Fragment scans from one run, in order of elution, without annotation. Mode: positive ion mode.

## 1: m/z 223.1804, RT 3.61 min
107.086 [26]
114.100 [28]
121.101 [40]
123.080 [34]
135.117 [36]
149.024 [42]
163.076 [26]
163.112 [62]
176.980 [24]
195.114 [24]
199.997 [41]
200.017 [132]
200.973 [52]
202.078 [999]
203.085 [233]
205.122 [68]
223.180 [224]

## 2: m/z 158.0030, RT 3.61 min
97.008 [117]
106.992 [182]
125.003 [999]
130.008 [30]
148.019 [100]
158.003 [80]

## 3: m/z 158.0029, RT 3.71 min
97.008 [123]
106.992 [200]
125.002 [999]
130.008 [32]
148.018 [100]
158.003 [86]

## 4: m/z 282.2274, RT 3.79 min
105.099 [27]
191.083 [26]
202.078 [999]
203.084 [203]
264.160 [60]
265.053 [31]

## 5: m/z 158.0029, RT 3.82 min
78.997 [30]
97.008 [107]
106.992 [310]
125.003 [999]
130.008 [29]
148.019 [90]
158.003 [105]

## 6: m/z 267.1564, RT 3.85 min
76.893 [23]
123.081 [61]
152.809 [25]
169.086 [33]
179.068 [26]
179.104 [24]
189.126 [23]
197.061 [23]
202.078 [999]
202.909 [23]
203.083 [155]
209.079 [50]
220.906 [39]
267.156 [856]

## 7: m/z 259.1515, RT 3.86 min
110.060 [15]
114.055 [13]
202.078 [444]
203.084 [100]
223.145 [36]
235.872 [14]
259.152 [999]

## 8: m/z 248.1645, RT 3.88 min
60.016 [26]
70.080 [25]
78.101 [25]
113.152 [26]
144.894 [24]
150.091 [29]
169.912 [26]
174.844 [27]
202.078 [999]
203.085 [129]
224.928 [35]
230.154 [52]
248.164 [485]

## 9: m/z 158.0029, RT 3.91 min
97.008 [124]
106.992 [185]
125.003 [999]
130.008 [37]
148.019 [102]
158.003 [91]

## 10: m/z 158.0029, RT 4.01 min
97.008 [120]
106.992 [191]
125.002 [999]
130.008 [33]
148.018 [111]
158.003 [107]

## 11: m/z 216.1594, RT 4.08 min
56.929 [33]
89.092 [39]
114.091 [35]
131.153 [35]
151.938 [38]
153.116 [32]
202.078 [999]
203.085 [203]
216.159 [38]

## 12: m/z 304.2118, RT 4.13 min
125.096 [36]
130.086 [38]
144.933 [27]
202.078 [999]
203.085 [169]
208.883 [111]
226.893 [249]
231.899 [35]
249.910 [33]
280.868 [178]
283.734 [33]
286.182 [34]
287.128 [33]
304.209 [38]

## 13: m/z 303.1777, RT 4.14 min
71.054 [29]
75.964 [38]
84.045 [37]
132.102 [49]
144.066 [36]
202.078 [999]
203.084 [205]
225.188 [33]
243.188 [33]
257.129 [67]
279.876 [36]
285.087 [48]
303.178 [212]

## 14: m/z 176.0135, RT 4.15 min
80.895 [374]
125.003 [999]
135.868 [359]
158.003 [826]
176.013 [708]

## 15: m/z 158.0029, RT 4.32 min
78.997 [28]
97.008 [102]
106.992 [305]
125.003 [999]
130.008 [34]
135.039 [26]
148.019 [96]
158.003 [110]

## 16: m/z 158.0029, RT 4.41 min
97.008 [114]
106.992 [195]
125.003 [999]
130.008 [36]
148.019 [129]
158.003 [100]

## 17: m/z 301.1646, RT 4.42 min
97.065 [48]
113.091 [32]
121.101 [54]
163.112 [36]
180.133 [28]
191.107 [35]
194.786 [32]
202.078 [999]
203.082 [175]
301.163 [116]

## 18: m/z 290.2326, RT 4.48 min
85.025 [30]
127.075 [33]
127.112 [32]
169.087 [45]
169.925 [35]
202.078 [999]
203.085 [209]
227.165 [56]

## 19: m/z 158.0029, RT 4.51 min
97.008 [122]
106.992 [192]
125.002 [999]
130.008 [40]
148.018 [131]
158.003 [95]

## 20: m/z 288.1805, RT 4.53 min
56.020 [33]
75.886 [36]
132.029 [100]
152.032 [38]
174.823 [35]
188.092 [64]
202.078 [999]
203.084 [146]
242.175 [73]
260.956 [33]
288.178 [49]

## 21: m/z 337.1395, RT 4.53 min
54.956 [25]
108.077 [27]
136.969 [28]
144.066 [39]
151.112 [25]
157.062 [30]
162.821 [27]
164.071 [116]
169.880 [27]
183.164 [26]
195.771 [24]
202.078 [999]
203.085 [177]
249.147 [40]

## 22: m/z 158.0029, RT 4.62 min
78.997 [43]
97.008 [115]
106.992 [320]
125.002 [999]
130.008 [40]
148.018 [106]
158.003 [103]

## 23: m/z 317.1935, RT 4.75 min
90.122 [12]
155.070 [20]
183.102 [52]
184.105 [80]
202.078 [504]
203.085 [110]
257.128 [16]
317.194 [999]

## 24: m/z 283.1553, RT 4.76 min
64.979 [34]
72.044 [49]
84.081 [33]
89.071 [41]
123.080 [51]
163.076 [28]
163.112 [67]
169.183 [31]
190.097 [58]
202.078 [999]
203.085 [194]
209.080 [43]
225.111 [34]
237.160 [36]
238.097 [261]
247.134 [34]
265.143 [65]
283.153 [525]

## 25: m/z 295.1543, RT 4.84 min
50.017 [31]
63.890 [29]
96.029 [29]
195.098 [36]
202.078 [999]
203.085 [196]
237.110 [99]
253.803 [30]
295.152 [496]

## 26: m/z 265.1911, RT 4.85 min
84.928 [30]
95.899 [33]
135.080 [30]
159.911 [33]
173.096 [29]
187.112 [36]
189.091 [30]
202.078 [999]
203.085 [190]
205.084 [43]
205.122 [54]
207.099 [538]
219.186 [100]
235.914 [29]
241.917 [37]
247.131 [108]
265.191 [594]

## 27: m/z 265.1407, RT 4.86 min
111.080 [10]
123.080 [10]
187.112 [13]
189.895 [10]
202.078 [305]
203.083 [57]
207.099 [155]
247.131 [42]
247.149 [12]
265.141 [999]

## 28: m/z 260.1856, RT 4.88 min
177.165 [28]
179.106 [39]
186.117 [31]
186.149 [102]
202.078 [999]
203.085 [189]
260.186 [102]

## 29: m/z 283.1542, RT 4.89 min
84.081 [15]
85.065 [15]
97.892 [13]
107.086 [21]
111.080 [14]
123.081 [25]
127.075 [18]
127.992 [85]
141.971 [27]
142.008 [21]
153.809 [15]
155.987 [91]
159.982 [134]
170.003 [17]
173.997 [446]
182.998 [22]
185.997 [44]
188.013 [43]
196.018 [22]
197.013 [60]
198.034 [407]
201.128 [13]
202.078 [436]
203.082 [68]
207.102 [14]
208.146 [55]
209.079 [31]
214.029 [56]
216.044 [22]
239.060 [43]
242.023 [80]
247.133 [20]
256.077 [14]
260.045 [80]
265.143 [28]
283.152 [999]

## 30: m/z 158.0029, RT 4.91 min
78.997 [26]
97.008 [103]
106.992 [287]
125.002 [999]
130.008 [46]
148.018 [102]
158.003 [113]

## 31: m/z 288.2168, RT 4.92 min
153.107 [36]
202.078 [999]
203.084 [178]
225.149 [59]

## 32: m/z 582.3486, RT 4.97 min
92.919 [31]
160.133 [39]
202.078 [999]
203.084 [190]
229.143 [169]
244.252 [26]
250.244 [27]
420.295 [72]
529.304 [33]
564.335 [34]
582.348 [455]

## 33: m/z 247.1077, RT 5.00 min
116.130 [28]
189.091 [30]
202.078 [999]
203.083 [233]
205.122 [26]
205.897 [25]
217.874 [30]
219.100 [27]
221.123 [28]
229.097 [99]
247.108 [470]

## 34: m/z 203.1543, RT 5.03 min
53.919 [20]
55.995 [27]
142.046 [36]
145.101 [23]
151.051 [29]
157.101 [41]
161.096 [30]
175.112 [53]
203.154 [999]

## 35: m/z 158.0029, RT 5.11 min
97.008 [133]
106.992 [188]
125.002 [999]
130.008 [46]
148.019 [154]
158.003 [102]

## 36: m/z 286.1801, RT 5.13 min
67.048 [22]
74.973 [23]
104.848 [20]
150.055 [37]
163.111 [22]
202.078 [610]
203.085 [114]
216.102 [34]
263.110 [21]
269.138 [32]
286.180 [999]

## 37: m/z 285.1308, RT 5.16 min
60.902 [32]
73.065 [36]
75.097 [28]
99.092 [103]
170.169 [29]
202.078 [999]
203.085 [180]
225.111 [33]
233.832 [37]
239.082 [36]
239.212 [72]
285.131 [805]

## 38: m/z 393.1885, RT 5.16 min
54.961 [20]
114.983 [19]
161.028 [18]
200.236 [18]
202.078 [611]
203.085 [87]
226.737 [18]
247.130 [348]
260.118 [22]
332.002 [25]
393.188 [999]

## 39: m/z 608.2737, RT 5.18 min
68.958 [28]
75.046 [31]
152.951 [39]
153.030 [32]
153.038 [39]
160.139 [33]
202.078 [999]
203.085 [171]
221.236 [32]
222.013 [38]
290.211 [95]
382.259 [487]
590.265 [110]

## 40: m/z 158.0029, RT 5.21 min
78.997 [29]
97.008 [111]
106.992 [319]
125.003 [999]
130.008 [36]
148.018 [123]
158.003 [106]

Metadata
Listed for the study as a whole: Synechococcus, environmental samples
Instrument: Orbitrap Exploris 480
Preparation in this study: Seawater DOM extracted by PPL SPE, mixed with Synechococcus methanol extract, redissolved in 50% methanol. Hypersil Gold C18 column, water/acetonitrile with 0.1% formic acid gradient, Orbitrap Exploris 480, HESI positive mode, MS2 DDA.
This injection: method: Pos mode, MS2, Orbitrap Exploris 480, C18; material: algal extract only
Title: DOM Interlab Ring Trial LCMS - Lab 26
